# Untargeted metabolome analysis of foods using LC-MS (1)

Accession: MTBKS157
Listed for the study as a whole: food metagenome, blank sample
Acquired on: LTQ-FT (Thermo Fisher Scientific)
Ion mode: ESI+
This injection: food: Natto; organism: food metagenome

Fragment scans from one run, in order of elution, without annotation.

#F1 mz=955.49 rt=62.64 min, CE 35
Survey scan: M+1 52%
# dominant [above 30% of base peak]
691.7611 / 763.5845 / 823.3484 / 932.7224 / 937.2419
# intermediate [10-30%]
398.6772 / 443.4044 / 464.4826 / 610.8896 / 630.5756 / 645.7927 / 686.9656 / 699.5789 / 711.3757 / 717.6857 / 789.6811 / 790.3988 / 845.6750 / 858.3182 / 866.6879 / 880.5423 / 881.8868 / 883.3130 / 893.4272 / 912.0401 / 918.4433
# minor [below 10%]
483.4095 / 513.2717 / 532.2111 / 657.2482 / 751.6641 / 774.1136 / 784.4149 / 917.4628 / 932.0677 / 934.4395

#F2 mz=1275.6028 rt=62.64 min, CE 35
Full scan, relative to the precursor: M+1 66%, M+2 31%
# dominant [above 30% of base peak]
454.8553 / 527.9725 / 726.5409 / 734.6573 / 745.0420 / 764.7947 / 838.3278 / 883.5348 / 944.8615 / 961.0879 / 962.3651 / 1003.5948 / 1018.7161 / 1030.8997 / 1143.5249 / 1144.1283 / 1157.8870 / 1162.8053 / 1181.6567 / 1188.2043 / 1218.9941 / 1231.4675 / 1257.7048 / 1259.9347
# intermediate [10-30%]
593.7087 / 660.5397 / 835.4792 / 895.6969 / 908.4192 / 930.5696 / 934.1700 / 979.4625 / 1100.9305 / 1159.6935 / 1190.4479 / 1229.2791

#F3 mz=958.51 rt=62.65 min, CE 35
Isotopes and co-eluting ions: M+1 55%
# dominant [above 30% of base peak]
325.1132 / 343.3949 / 477.5396 / 480.2966 / 582.6425 / 596.1547 / 622.7358 / 652.2604 / 653.6341 / 711.5026 / 713.5648 / 728.5806 / 753.3621 / 810.4637 / 815.3416 / 827.9439 / 840.5904 / 843.8099 / 845.6942 / 848.8671 / 866.6284 / 878.4965 / 896.5778 / 899.4146 / 900.0210 / 912.8611 / 913.5436 / 914.3760 / 924.8455 / 930.5902 / 931.5666 / 940.7501 / 944.0547 / 946.0312 / 948.3099
# intermediate [10-30%]
824.0436

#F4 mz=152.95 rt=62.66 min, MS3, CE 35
# dominant [above 30% of base peak]
66.8574

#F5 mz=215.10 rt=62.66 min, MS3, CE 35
# dominant [above 30% of base peak]
187.1103 / 197.1515
# intermediate [10-30%]
146.9927 / 169.0519 / 173.0170
# minor [below 10%]
95.0202 / 130.8891 / 159.0883 / 200.0074

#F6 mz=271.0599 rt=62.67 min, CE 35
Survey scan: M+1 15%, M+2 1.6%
# dominant [above 30% of base peak]
152.9419 / 215.0393 / 243.0936 / 253.1285
# intermediate [10-30%]
148.9396 / 159.0277 / 187.0341 / 225.0916
# minor [below 10%]
144.9966 / 153.9772 / 165.1002

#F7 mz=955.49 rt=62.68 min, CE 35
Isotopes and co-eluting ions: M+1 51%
# dominant [above 30% of base peak]
411.4106 / 435.4707 / 593.6241 / 676.5482 / 677.3900 / 690.4354 / 709.6934 / 710.8485 / 711.5158 / 778.6485 / 790.7543 / 795.5800 / 811.8995 / 823.2283 / 825.3732 / 827.8126 / 842.6705 / 866.4938 / 897.2817 / 923.6816 / 937.7747 / 942.4605
# intermediate [10-30%]
522.3554 / 546.5575 / 581.0626 / 665.7576 / 672.5785 / 693.6306 / 742.5792 / 771.9981 / 807.5705 / 814.3314 / 841.7006 / 874.9538 / 921.0861
# minor [below 10%]
627.1597

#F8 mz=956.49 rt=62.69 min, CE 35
# dominant [above 30% of base peak]
422.3916 / 653.7958 / 678.1519 / 712.5004 / 716.4753 / 763.3732 / 766.5508 / 841.0844 / 843.9005 / 850.0298 / 868.5700 / 873.9725 / 884.5795 / 892.0818 / 894.4899 / 903.5568 / 907.0934 / 926.5761 / 937.9691
# intermediate [10-30%]
342.2859 / 457.7032 / 633.5624 / 649.6446 / 677.4317 / 754.5916 / 817.9333 / 824.6313 / 836.5190 / 863.6098 / 887.8224 / 896.5182 / 900.1098 / 901.4727 / 929.3301 / 938.8124 / 942.6076

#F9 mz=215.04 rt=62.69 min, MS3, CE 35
# dominant [above 30% of base peak]
147.1266 / 169.1114 / 173.0990 / 187.0338 / 197.0892
# intermediate [10-30%]
95.2029 / 117.0405 / 131.2815 / 150.9348
# minor [below 10%]
104.8791 / 144.0891 / 186.0153

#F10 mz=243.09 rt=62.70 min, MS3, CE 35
# dominant [above 30% of base peak]
215.1139
# intermediate [10-30%]
148.9464 / 158.9454 / 165.0946 / 196.9940
# minor [below 10%]
130.8775 / 147.0706 / 169.1004 / 201.1471

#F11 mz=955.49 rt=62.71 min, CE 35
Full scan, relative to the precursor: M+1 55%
# dominant [above 30% of base peak]
710.7944 / 797.4767 / 801.6393 / 823.2887 / 824.6747 / 830.5547 / 842.4269 / 855.9932 / 883.2987 / 901.2608 / 909.9571 / 911.6133
# intermediate [10-30%]
563.7770 / 607.4150 / 680.2429 / 685.0800 / 719.3241 / 774.2183 / 785.8719 / 791.2429 / 809.6431 / 860.8011 / 866.7136 / 875.6993
# minor [below 10%]
453.5516 / 661.6414 / 727.0706 / 743.5452 / 783.9113 / 789.3375

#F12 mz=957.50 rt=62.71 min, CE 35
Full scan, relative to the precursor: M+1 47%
# dominant [above 30% of base peak]
439.5010 / 579.5234 / 596.8964 / 627.5278 / 693.9792 / 795.1044 / 904.0956
# intermediate [10-30%]
471.4450 / 597.9222 / 615.1804 / 667.4568 / 711.6450 / 713.3526 / 727.4283 / 728.5981 / 826.3275 / 923.2660 / 940.2161
# minor [below 10%]
791.6428 / 824.8911 / 840.4418 / 865.9371 / 926.5425

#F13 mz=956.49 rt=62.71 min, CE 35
# dominant [above 30% of base peak]
357.3848 / 417.8964 / 554.4745 / 584.9766 / 593.5898 / 723.6685 / 751.8520 / 791.5372 / 825.3795 / 833.0190 / 848.7551 / 899.8223 / 903.1778
# intermediate [10-30%]
388.4495 / 422.4136 / 498.5450 / 570.5503 / 598.5932 / 613.4421 / 620.5458 / 642.4284 / 651.4419 / 730.8011 / 752.6433 / 754.4963 / 809.7543 / 817.2485 / 824.2510 / 828.1992 / 840.5158 / 843.3336 / 872.4999 / 873.8869 / 937.9265 / 938.6507 / 943.7476

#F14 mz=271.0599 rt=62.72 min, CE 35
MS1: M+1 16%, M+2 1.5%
# dominant [above 30% of base peak]
152.9129 / 153.9538 / 216.1260 / 244.1419 / 254.0642
# intermediate [10-30%]
144.9926 / 146.0525 / 149.0355 / 149.9526 / 160.0279 / 215.0621 / 228.0009 / 243.0626 / 253.0558
# minor [below 10%]
159.0984 / 188.0737 / 198.0441 / 201.1693 / 225.0588 / 226.0596 / 245.1159 / 255.2260

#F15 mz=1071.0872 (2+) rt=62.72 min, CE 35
# dominant [above 30% of base peak]
885.5615 / 1428.8683 / 1886.4447 / 1944.2576 / 1969.0563 / 1975.9446 / 1992.4481 / 1998.3373
# intermediate [10-30%]
713.3564 / 860.3501 / 1053.6270 / 1281.8052 / 1888.3464 / 1921.3997 / 1954.0153 / 1955.0345 / 1997.4252
# minor [below 10%]
489.2813 / 516.3337 / 685.1473 / 699.4401 / 800.4917 / 958.9880 / 1027.5164 / 1054.6304 / 1607.5155 / 1625.4921 / 1765.1864 / 1808.6107 / 1869.4862 / 1891.4913 / 1917.2286 / 1924.5193 / 1930.5045 / 1977.4584 / 1995.2068

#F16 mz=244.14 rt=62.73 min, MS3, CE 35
# dominant [above 30% of base peak]
216.1439
# intermediate [10-30%]
158.7806 / 160.1604 / 188.1096
# minor [below 10%]
129.1384 / 133.7433 / 149.0713 / 164.9049 / 173.9563 / 226.0813

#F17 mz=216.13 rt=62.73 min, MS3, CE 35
# dominant [above 30% of base peak]
132.1354 / 148.1303 / 170.0839 / 188.0783 / 198.0791
# intermediate [10-30%]
131.0574 / 136.0417 / 186.1230 / 187.0532
# minor [below 10%]
118.0677 / 156.2130

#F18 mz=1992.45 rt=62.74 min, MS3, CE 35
# dominant [above 30% of base peak]
1926.6650 / 1927.3079 / 1949.2131 / 1964.0840 / 1983.5078 / 1985.6243 / 1989.4912
# intermediate [10-30%]
1890.7727 / 1941.6047 / 1954.0315 / 1966.3298 / 1967.0598
# minor [below 10%]
1798.3997 / 1858.0142 / 1869.2952 / 1874.6541 / 1908.1565 / 1949.9319 / 1951.0540 / 1955.6370 / 1957.7744 / 1963.2593 / 1968.7522 / 1969.7478 / 1973.7534 / 1978.2961 / 1984.5647

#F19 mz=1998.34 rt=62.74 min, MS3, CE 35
# dominant [above 30% of base peak]
1930.3025 / 1960.0020 / 1982.0642 / 1987.9294
# intermediate [10-30%]
1936.9392 / 1945.2109 / 1948.7583 / 1965.7869 / 1969.6472 / 1991.0229
# minor [below 10%]
1857.5562 / 1885.4658 / 1920.0090 / 1938.1169 / 1968.3162 / 1986.9612 / 1989.1877

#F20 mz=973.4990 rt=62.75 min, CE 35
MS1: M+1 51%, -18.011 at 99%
# dominant [above 30% of base peak]
455.2257 / 613.4159 / 631.1983
# intermediate [10-30%]
595.3713 / 673.1741 / 692.1086 / 704.2603 / 709.4819 / 711.5349 / 771.4112 / 775.3017 / 785.3943 / 798.0671 / 801.8929 / 808.2072 / 811.1299 / 811.7648 / 841.7943 / 842.5295 / 847.5705 / 881.1044 / 896.5992 / 919.0627 / 938.6918 / 941.9793 / 944.4286 / 954.8882
# minor [below 10%]
529.1179 / 534.7293 / 554.2793 / 556.3244 / 678.5694 / 751.9809 / 770.5737 / 893.0205 / 923.4341

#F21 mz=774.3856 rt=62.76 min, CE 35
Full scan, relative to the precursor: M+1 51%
# dominant [above 30% of base peak]
512.1913
# intermediate [10-30%]
365.1638 / 410.2291
# minor [below 10%]
337.1400 / 347.2959

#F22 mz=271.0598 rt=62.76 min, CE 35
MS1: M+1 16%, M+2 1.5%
# dominant [above 30% of base peak]
152.9597 / 154.0552 / 215.0687 / 216.0811 / 243.0511 / 244.1279 / 254.1007
# intermediate [10-30%]
145.0402 / 149.0178 / 158.9510 / 160.0502 / 253.1065
# minor [below 10%]
146.1153 / 149.9851 / 187.0588 / 188.0711 / 198.1333 / 217.1863 / 225.1472 / 226.1033 / 229.2289

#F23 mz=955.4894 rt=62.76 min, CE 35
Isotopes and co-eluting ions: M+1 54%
# dominant [above 30% of base peak]
582.5820 / 639.6674 / 669.1216 / 772.8940 / 813.8112 / 817.9053 / 829.9200 / 833.4506 / 842.8604 / 874.2208 / 883.4139 / 899.8102 / 924.4916 / 943.6404
# intermediate [10-30%]
359.2403 / 420.3193 / 481.3645 / 588.7806 / 643.6713 / 662.3609 / 668.4780 / 672.9641 / 710.6139 / 752.5654 / 795.0939 / 816.9551 / 839.5333 / 843.5329 / 872.7061 / 876.7393 / 881.9841 / 888.6273 / 894.4432 / 921.7550 / 938.4985 / 944.3397

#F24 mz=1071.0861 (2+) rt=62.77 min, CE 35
# dominant [above 30% of base peak]
713.2255 / 860.2773 / 885.6753 / 1053.7695 / 1281.8176 / 1428.8339 / 1998.7013 / 1999.9113
# intermediate [10-30%]
516.3578 / 685.3037 / 699.5004 / 1011.7113 / 1027.6985 / 1607.6464 / 1625.7028 / 1895.4520 / 1917.4027 / 1939.2507 / 1958.0144 / 1968.0792 / 1969.1290 / 1984.0182 / 1990.6219 / 1993.8625 / 1996.4296
# minor [below 10%]
461.4153 / 538.3231 / 629.5242 / 959.0804 / 1054.7510 / 1825.4259 / 1869.4032 / 1872.6212 / 1891.6346 / 1965.1622 / 1966.7494

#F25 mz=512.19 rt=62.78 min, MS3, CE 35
# dominant [above 30% of base peak]
365.1992
# intermediate [10-30%]
337.1957
# minor [below 10%]
347.2423 / 494.2216

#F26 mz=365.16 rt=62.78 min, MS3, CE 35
# dominant [above 30% of base peak]
337.1335
# minor [below 10%]
190.1252

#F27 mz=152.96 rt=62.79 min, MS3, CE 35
# dominant [above 30% of base peak]
110.7967 / 114.8827

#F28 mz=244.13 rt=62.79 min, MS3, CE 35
# dominant [above 30% of base peak]
215.9919
# intermediate [10-30%]
133.1621 / 149.9290 / 188.4058 / 202.2167
# minor [below 10%]
85.6917 / 140.9462 / 149.1117 / 165.0442 / 175.8985 / 198.1608 / 201.1207 / 226.1405

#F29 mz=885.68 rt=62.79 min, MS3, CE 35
# dominant [above 30% of base peak]
489.4159 / 516.4360 / 536.6944 / 671.7815 / 699.4791
# intermediate [10-30%]
392.0599 / 461.4025 / 540.5327 / 586.2851 / 653.3287
# minor [below 10%]
558.7733

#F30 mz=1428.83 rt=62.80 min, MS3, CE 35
# dominant [above 30% of base peak]
755.6694 / 1071.6311 / 1384.8733 / 1410.8954 / 1411.8024
# intermediate [10-30%]
556.4733 / 868.9472 / 885.9271 / 915.4421 / 1011.6924 / 1029.9572 / 1037.1704 / 1054.7090 / 1157.8557 / 1201.8643 / 1242.3428
# minor [below 10%]
484.7090 / 555.5092 / 639.9720 / 800.2891 / 801.0286 / 1010.7098 / 1139.6831 / 1185.0424 / 1351.1895

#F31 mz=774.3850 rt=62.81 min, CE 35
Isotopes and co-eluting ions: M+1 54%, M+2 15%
# dominant [above 30% of base peak]
365.1729 / 512.2782
# intermediate [10-30%]
410.2872
# minor [below 10%]
337.2310 / 347.2102 / 494.3812

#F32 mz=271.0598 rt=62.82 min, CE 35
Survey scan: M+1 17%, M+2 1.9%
# dominant [above 30% of base peak]
152.9355 / 154.0312 / 215.0502 / 216.1254 / 243.0392 / 244.0695 / 253.0732 / 254.0342
# intermediate [10-30%]
144.9535 / 148.9101 / 150.0359 / 158.9813 / 160.0009 / 186.9706 / 225.0732 / 226.1192
# minor [below 10%]
145.9818 / 188.0763 / 198.1014 / 228.1468

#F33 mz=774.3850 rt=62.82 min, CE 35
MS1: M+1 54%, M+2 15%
# dominant [above 30% of base peak]
512.2070 / 513.2451
# intermediate [10-30%]
365.1375 / 366.1906 / 410.2121 / 411.3229
# minor [below 10%]
337.1708 / 338.2090 / 347.2336

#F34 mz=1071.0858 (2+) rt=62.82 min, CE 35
# dominant [above 30% of base peak]
860.3425 / 885.5443 / 1428.8079 / 1955.1418 / 1979.3458 / 1984.3752 / 1994.7478 / 1997.6233
# intermediate [10-30%]
516.4307 / 713.1866 / 1053.6947 / 1281.8046 / 1625.5609 / 1855.3461 / 1901.9154 / 1909.8500 / 1919.2078 / 1928.5773 / 1934.0457 / 1953.1862 / 1968.0222 / 1968.9929 / 1991.1565
# minor [below 10%]
685.3347 / 699.5414 / 1869.4910 / 1871.2292 / 1872.2142 / 1897.7229 / 1907.9515 / 1915.7664 / 1920.1071 / 1925.2273 / 1941.4637 / 1965.0463 / 1974.3103

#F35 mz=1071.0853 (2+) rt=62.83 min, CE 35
# dominant [above 30% of base peak]
1887.4915 / 1894.5188 / 1942.1536 / 1956.8396 / 1974.0404 / 1993.1617
# intermediate [10-30%]
860.5072 / 1053.6539 / 1899.1292 / 1910.8713 / 1921.5526 / 1940.6566 / 1954.8156 / 1958.3907 / 1959.2371 / 1983.8181 / 1989.3782 / 1992.4340 / 1995.2371 / 1997.8943
# minor [below 10%]
1027.7356 / 1048.3616 / 1054.6328 / 1920.7621 / 1930.0636 / 1945.2717 / 1963.6322 / 1966.7249 / 1969.4772 / 1976.3881 / 1982.2833 / 1999.6609

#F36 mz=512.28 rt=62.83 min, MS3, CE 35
# dominant [above 30% of base peak]
365.1392
# intermediate [10-30%]
337.2573 / 494.2597
# minor [below 10%]
347.2391

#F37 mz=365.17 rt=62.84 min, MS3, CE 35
# dominant [above 30% of base peak]
337.2250
# minor [below 10%]
190.1392

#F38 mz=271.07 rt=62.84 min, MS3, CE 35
# dominant [above 30% of base peak]
152.9871 / 215.2135 / 243.1178 / 253.0533
# intermediate [10-30%]
145.0810 / 229.3017
# minor [below 10%]
121.3771 / 133.0337 / 148.9141 / 150.9294 / 154.0167 / 159.0541 / 187.0865 / 224.9069 / 247.1476

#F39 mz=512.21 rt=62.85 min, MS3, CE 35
# dominant [above 30% of base peak]
365.0964
# intermediate [10-30%]
337.2239
# minor [below 10%]
347.2571 / 494.2103

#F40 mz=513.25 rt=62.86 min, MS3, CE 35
# dominant [above 30% of base peak]
365.1029 / 366.1748
# intermediate [10-30%]
338.1593 / 495.1326
# minor [below 10%]
337.2353 / 348.1119
